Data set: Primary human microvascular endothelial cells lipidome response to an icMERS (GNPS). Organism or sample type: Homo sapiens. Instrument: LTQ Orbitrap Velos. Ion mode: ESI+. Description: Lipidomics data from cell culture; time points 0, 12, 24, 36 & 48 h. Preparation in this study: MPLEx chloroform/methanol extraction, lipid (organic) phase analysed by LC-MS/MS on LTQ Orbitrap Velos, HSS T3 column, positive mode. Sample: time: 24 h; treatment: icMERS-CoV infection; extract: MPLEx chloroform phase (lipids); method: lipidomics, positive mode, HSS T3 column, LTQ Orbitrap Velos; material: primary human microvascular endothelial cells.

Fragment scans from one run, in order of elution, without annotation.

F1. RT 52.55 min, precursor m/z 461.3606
strong (>30%): 99.110 141.139 155.154 289.101 303.113 307.205
medium (5-30%): 83.098 113.092 148.997 321.185 443.474
weak (<5%): 123.163 167.093 403.440 405.402 442.415 444.503

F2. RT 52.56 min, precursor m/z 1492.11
strong (>30%): 732.684 733.678 734.675 758.689 759.698 760.659
medium (5-30%): 746.665 747.688 748.674 772.693 773.703 774.783 916.800 942.811 1433.175
weak (<5%): 915.729 917.814 941.750 943.791

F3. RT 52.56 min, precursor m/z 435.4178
strong (>30%): 95.085 97.101 109.101 111.116 113.059 123.116 137.132 151.148 165.163 183.138
medium (5-30%): 121.101 123.080 137.096 141.091 165.127 179.143 179.179 207.174 221.189 249.220 417.409 435.415

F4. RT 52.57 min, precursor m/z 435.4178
strong (>30%): 417.424
medium (5-30%): 123.107 165.110 207.175 239.192 249.235 253.184 267.200 277.311 281.224 291.258 295.234 309.224 323.278 333.323 337.291 351.314 365.319 379.291 389.437 399.409 435.413

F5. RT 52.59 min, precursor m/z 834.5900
strong (>30%): 184.050
medium (5-30%): 185.070 186.056 227.197 309.267 649.597 747.633
weak (<5%): 627.611 816.752

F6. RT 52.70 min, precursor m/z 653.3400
strong (>30%): 295.274 635.708 636.329
medium (5-30%): 296.241 297.268 321.958 323.012 324.010 341.321 369.305 597.353 634.548
weak (<5%): 171.144 185.115 201.049 213.257 279.263 367.303 368.318 569.264 579.451 608.434

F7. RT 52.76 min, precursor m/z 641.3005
strong (>30%): 267.223 624.311
medium (5-30%): 340.022 623.603
weak (<5%): 249.304

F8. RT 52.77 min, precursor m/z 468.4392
strong (>30%): 311.293 368.351
medium (5-30%): 102.091 328.320 468.440
weak (<5%): 123.117

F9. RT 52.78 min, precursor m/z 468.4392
strong (>30%): 368.397
medium (5-30%): 311.309 328.327 369.368 412.421
weak (<5%): 217.124 329.319 450.483 451.434

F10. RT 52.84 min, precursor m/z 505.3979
strong (>30%): 487.486
medium (5-30%): 137.117 447.450 449.348 475.550 477.676 488.482
weak (<5%): 151.094 153.198 203.135 253.283 281.256 359.434 391.290 434.351 446.393 459.484 460.523 461.810 463.508 474.898 496.269

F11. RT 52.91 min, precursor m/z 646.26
strong (>30%): 628.660 629.410
medium (5-30%): 270.228 309.306 344.384 361.448 364.381 392.462 532.482 534.500 571.487 586.571 588.629 589.538 590.508 599.804 610.827 614.620 627.729
weak (<5%): 520.537 529.607

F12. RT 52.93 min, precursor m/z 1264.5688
strong (>30%): 309.209 310.310 783.806 1247.006
medium (5-30%): 311.194 332.395 439.137 504.351 638.196 695.115 745.719 782.673 833.537 898.633 1010.636 1047.294 1061.830 1082.028 1148.640 1174.177 1227.205 1243.967

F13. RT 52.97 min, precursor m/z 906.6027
strong (>30%): 309.349 310.370 888.845 889.839
medium (5-30%): 199.242 227.287 255.227 281.282 307.883 429.160 526.308 539.220 663.600 761.995 845.913 846.759 847.769 848.839 871.961 872.919 876.996 898.134

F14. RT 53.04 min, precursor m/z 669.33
strong (>30%): 255.198 295.274 544.540 545.475 651.561 652.295
medium (5-30%): 256.222 339.953 611.597 613.481 623.751 650.862
weak (<5%): 410.234 450.542 498.351 522.614 523.495 552.600 585.387 625.730 633.783 660.604

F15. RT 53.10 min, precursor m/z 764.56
strong (>30%): 623.573
medium (5-30%): 184.082 227.200 255.244 283.258 579.590

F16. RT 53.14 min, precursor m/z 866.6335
strong (>30%): 681.602 808.724
medium (5-30%): 184.024 680.676 734.690 735.630 848.651 849.695
weak (<5%): 255.146 297.329 679.699 720.669 768.770 779.596 807.860 831.615

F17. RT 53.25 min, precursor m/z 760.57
strong (>30%): 184.076
medium (5-30%): 185.055 186.076

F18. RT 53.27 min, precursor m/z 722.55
strong (>30%): 184.093 362.296 364.305
medium (5-30%): 185.064 186.113 359.306 361.330 581.614 598.545 662.604 704.597
weak (<5%): 365.387 599.513 677.666 705.566

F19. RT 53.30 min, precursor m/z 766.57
strong (>30%): 184.046 625.612
medium (5-30%): 227.170 228.178 283.312 284.277 624.669
weak (<5%): 255.231 256.255 581.636 623.605 748.677 749.666

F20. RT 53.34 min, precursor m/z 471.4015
strong (>30%): 135.001 247.125 359.252
weak (<5%): 89.040 113.127 201.087

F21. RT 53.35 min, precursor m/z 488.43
strong (>30%): 470.384 471.424
medium (5-30%): 149.035 204.163 234.223 250.234 432.336 444.474
weak (<5%): 150.089 267.268 268.320 327.311 348.218 418.300 428.334 431.348 460.413

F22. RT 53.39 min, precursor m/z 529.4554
strong (>30%): 412.463 511.425
medium (5-30%): 204.158 220.039 398.474 473.419 483.345 512.216
weak (<5%): 177.204 217.043 221.164 259.251 329.401 352.673 356.396 413.184 454.459 466.564 469.684 471.565 494.447

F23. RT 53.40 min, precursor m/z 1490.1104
strong (>30%): 732.714 733.664 758.675 759.650
medium (5-30%): 746.682 747.665 772.646 773.686 915.714 916.707 942.738 1432.200
weak (<5%): 941.735

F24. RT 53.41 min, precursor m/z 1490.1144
strong (>30%): 732.577 758.624
medium (5-30%): 746.603 772.614 915.646 941.682
weak (<5%): 1431.056

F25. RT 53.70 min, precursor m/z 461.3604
strong (>30%): 99.085 141.134 155.156 289.108 303.121 307.213
medium (5-30%): 149.046 321.188 443.484
weak (<5%): 167.048 207.133 405.411 433.425

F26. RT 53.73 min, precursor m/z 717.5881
strong (>30%): 184.058 576.520
medium (5-30%): 699.587
weak (<5%): 575.504

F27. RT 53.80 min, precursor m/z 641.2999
strong (>30%): 267.264 624.239
medium (5-30%): 340.022
weak (<5%): 622.283

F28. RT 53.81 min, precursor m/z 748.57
strong (>30%): 184.062
medium (5-30%): 185.063 186.034 359.291 388.308 390.310 730.612
weak (<5%): 361.248 362.266 364.387 624.592

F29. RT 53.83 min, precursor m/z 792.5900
strong (>30%): 184.069 607.591 651.557
medium (5-30%): 185.047 605.581 606.603 649.587 650.596
weak (<5%): 310.244 551.359 733.522

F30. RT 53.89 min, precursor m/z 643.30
strong (>30%): 626.224
medium (5-30%): 267.321 341.109 342.056
weak (<5%): 340.141 624.570

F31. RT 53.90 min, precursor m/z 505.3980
strong (>30%): 487.474
medium (5-30%): 123.093 447.475 449.472 459.467 469.477 475.550 488.555 497.078
weak (<5%): 125.167 139.176 179.196 221.178 239.191 253.217 349.327 429.469 445.373 446.309 448.360 473.484 477.669

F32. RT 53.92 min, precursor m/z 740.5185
strong (>30%): 184.073 313.273 599.502
medium (5-30%): 91.054 95.085 109.101 119.085 133.101 203.179 239.236 330.279
weak (<5%): 93.069 97.101 105.069 107.085 121.101 123.116 125.000 131.085 147.116 311.257 367.283

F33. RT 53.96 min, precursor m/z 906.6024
strong (>30%): 847.615 876.903 888.720 889.743
medium (5-30%): 429.285 504.360 514.517 526.388 599.532 605.659 613.754 624.292 629.617 723.611 788.679 819.641 828.502 843.336 846.382 848.692 871.600 872.758

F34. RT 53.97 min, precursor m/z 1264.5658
strong (>30%): 557.506 559.811 612.649 647.443 758.767 764.827 793.594 808.901 899.877 906.978 1060.825 1061.556 1068.273 1094.713 1101.370 1153.322 1178.883 1179.957 1185.809 1246.146
medium (5-30%): 949.164 1079.178

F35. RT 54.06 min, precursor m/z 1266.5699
strong (>30%): 784.678 785.701 1209.073 1248.746
medium (5-30%): 353.234 575.632 658.533 670.551 676.460 704.581 741.761 808.647 842.853 946.797 1029.684 1037.178 1040.711 1053.826 1091.862 1094.011 1168.849 1224.534

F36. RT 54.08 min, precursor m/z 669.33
strong (>30%): 295.361 613.532 651.786 652.465
medium (5-30%): 340.008 545.524 552.686 609.793 611.741 650.611
weak (<5%): 277.288 356.218 396.449 413.362 524.364 529.568 538.531 543.502 571.551 572.528 585.454 660.603

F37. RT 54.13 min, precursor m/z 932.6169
strong (>30%): 308.200 872.742 914.891
medium (5-30%): 309.298 504.291 527.377 577.665 607.795 609.518 639.840 650.378 655.840 692.610 728.711 745.842 813.545 817.011 873.705 874.991 879.815 898.033 915.945

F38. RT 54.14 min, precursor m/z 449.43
strong (>30%): 309.268 365.359 431.458
medium (5-30%): 137.134 141.177 142.174 169.134 197.244 211.251 225.209 239.226 253.215 267.253 281.228 290.162 291.194 295.319 323.332 337.337 351.339 379.363 393.463

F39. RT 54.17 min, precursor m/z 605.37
strong (>30%): 549.333
medium (5-30%): 265.243
weak (<5%): 247.278 267.328 321.302 493.316 531.600 587.653

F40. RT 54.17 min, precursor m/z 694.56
strong (>30%): 184.073
medium (5-30%): 185.077 186.077
weak (<5%): 124.999

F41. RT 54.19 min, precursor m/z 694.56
strong (>30%): 184.076 185.035
medium (5-30%): 186.054
weak (<5%): 676.642

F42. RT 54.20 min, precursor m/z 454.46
strong (>30%): 419.437 437.456
medium (5-30%): 123.111 167.216 380.451 401.454
weak (<5%): 191.163 366.335 394.359 398.367 408.458 418.242 424.503

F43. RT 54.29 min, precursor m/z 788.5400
strong (>30%): 184.073
medium (5-30%): 185.076 186.077 187.081 647.497
weak (<5%): 120.966 125.000 164.008

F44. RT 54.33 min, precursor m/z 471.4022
strong (>30%): 135.016 247.103 359.241
weak (<5%): 89.067 113.124 201.165

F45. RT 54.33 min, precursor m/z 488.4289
strong (>30%): 471.469
medium (5-30%): 470.659
weak (<5%): 219.251 236.191 444.258 472.659

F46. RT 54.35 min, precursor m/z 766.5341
strong (>30%): 184.073 339.288 625.517
medium (5-30%): 91.054 95.085 105.069 109.101 119.085 121.101 133.101 135.117 203.179 265.252 330.278
weak (<5%): 93.069 97.101 107.085 117.070 131.085 145.101 147.116 393.299

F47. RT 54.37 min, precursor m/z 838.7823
strong (>30%): 184.073 653.548
medium (5-30%): 95.085 185.076 186.077 207.998 341.304
weak (<5%): 93.070 119.085 121.911 124.999 131.086 140.007 145.100 187.082 222.894 280.761 481.211 509.395 567.059 638.133 760.735

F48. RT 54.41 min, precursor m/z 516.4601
strong (>30%): 471.424
medium (5-30%): 135.009 247.094 359.204 470.769
weak (<5%): 498.549

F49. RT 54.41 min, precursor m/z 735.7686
strong (>30%): 184.073 368.388 369.391
medium (5-30%): 185.077
weak (<5%): 125.000 186.077

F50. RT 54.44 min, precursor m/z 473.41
strong (>30%): 135.003 360.294 361.277 417.222
medium (5-30%): 132.125 135.994 137.035 177.133 247.053 248.159 249.219 342.408 359.342 455.428
weak (<5%): 89.096 149.156 184.195 201.217 202.232 358.353 454.532 456.354

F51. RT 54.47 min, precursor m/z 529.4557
strong (>30%): 511.488
medium (5-30%): 189.217 204.202 217.114 220.153 221.120 473.440 483.536 512.416
weak (<5%): 149.124 215.251 263.253 277.283 403.471 466.567 469.701 471.559 472.689 487.100 493.532 513.106 524.252

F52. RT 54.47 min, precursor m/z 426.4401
strong (>30%): 179.001 194.996 197.011 210.991 247.063 261.080 263.058 265.075 279.090 300.324 396.420
medium (5-30%): 109.101 134.165 218.842 384.291 409.171

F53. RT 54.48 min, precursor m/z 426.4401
strong (>30%): 247.098 259.323 261.107 300.356 329.238 370.433 384.427 408.411 409.465
medium (5-30%): 155.135 179.049 194.959 211.233 263.115 301.308 320.368 347.198 353.258 356.399 366.442 394.965 398.700

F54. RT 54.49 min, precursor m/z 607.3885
strong (>30%): 551.361
medium (5-30%): 495.334
weak (<5%): 552.104

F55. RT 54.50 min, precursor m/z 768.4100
strong (>30%): 184.073
medium (5-30%): 146.981 185.076 563.502 585.484
weak (<5%): 124.999 186.077 709.478

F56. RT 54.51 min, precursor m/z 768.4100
strong (>30%): 184.046 627.551 709.500
medium (5-30%): 185.056 585.468 625.589 626.598 751.284
weak (<5%): 526.354 527.297

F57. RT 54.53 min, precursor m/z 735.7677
strong (>30%): 184.073 368.388
medium (5-30%): 185.077
weak (<5%): 124.999

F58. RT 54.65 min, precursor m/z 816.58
strong (>30%): 184.067 631.604 675.571
medium (5-30%): 630.882
weak (<5%): 550.427 629.638

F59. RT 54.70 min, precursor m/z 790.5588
strong (>30%): 605.592
medium (5-30%): 184.047 649.561
weak (<5%): 550.435

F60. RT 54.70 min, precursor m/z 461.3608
strong (>30%): 149.023
weak (<5%): 95.085 97.101 109.101 123.117 137.132 149.060 167.034
